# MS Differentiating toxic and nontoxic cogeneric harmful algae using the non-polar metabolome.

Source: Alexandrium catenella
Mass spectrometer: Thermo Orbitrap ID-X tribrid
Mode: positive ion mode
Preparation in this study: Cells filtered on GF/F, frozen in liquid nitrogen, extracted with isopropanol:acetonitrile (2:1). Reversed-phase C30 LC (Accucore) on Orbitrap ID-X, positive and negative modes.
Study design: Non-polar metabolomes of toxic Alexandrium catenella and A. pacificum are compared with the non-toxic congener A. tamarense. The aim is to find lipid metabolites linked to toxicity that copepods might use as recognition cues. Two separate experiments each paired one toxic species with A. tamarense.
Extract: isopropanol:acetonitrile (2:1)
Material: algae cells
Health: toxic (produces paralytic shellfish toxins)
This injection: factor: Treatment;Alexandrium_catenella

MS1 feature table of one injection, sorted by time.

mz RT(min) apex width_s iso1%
1416.031 7.34 8.2e5 3 96
1018.828 7.34 7.5e5 4 -
1888.448 7.34 7.1e5 3 62
922.688 7.34 6.5e5 4 -
1937.460 7.34 5.6e5 2 155
1766.351 7.34 4.3e5 4 148
1101.867 7.34 3.9e5 6 -
1944.423 7.34 3.8e5 3 -
1317.380 7.34 3.5e5 4 -
934.786 7.35 4.1e6 5 63
970.786 7.35 2.1e6 4 76
1816.369 7.35 1.6e6 3 108
1790.352 7.35 8.0e5 4 121
1563.144 7.35 3.9e5 4 -
908.771 7.36 4.0e6 5 57
1811.413 7.36 3.9e6 3 156
1785.397 7.36 2.3e6 3 163
850.692 7.36 2.2e6 3 70
948.802 7.36 2.2e6 5 78
1761.395 7.36 1.5e6 4 120
1736.385 7.36 1.3e6 3 -
866.781 7.36 1.1e6 3 -
987.666 7.36 7.7e5 4 47
955.751 7.36 6.1e5 3 48
1710.369 7.36 6.0e5 3 -
751.664 7.36 5.4e5 4 -
935.810 7.36 4.6e5 4 -
725.649 7.36 4.3e5 7 -
868.760 7.36 4.1e5 3 -
921.774 7.36 4.0e5 5 -
478.389 7.37 3.6e6 14 41
922.786 7.37 1.8e6 5 88
1328.067 7.37 6.3e5 5 -
1741.341 7.37 4.3e5 3 -
867.728 7.37 3.5e5 4 -
492.405 7.38 1.7e6 4 36
876.708 7.38 1.2e6 4 -
843.648 7.38 9.3e5 5 78
1685.365 7.38 8.6e5 3 102
1510.153 7.38 7.8e5 4 78
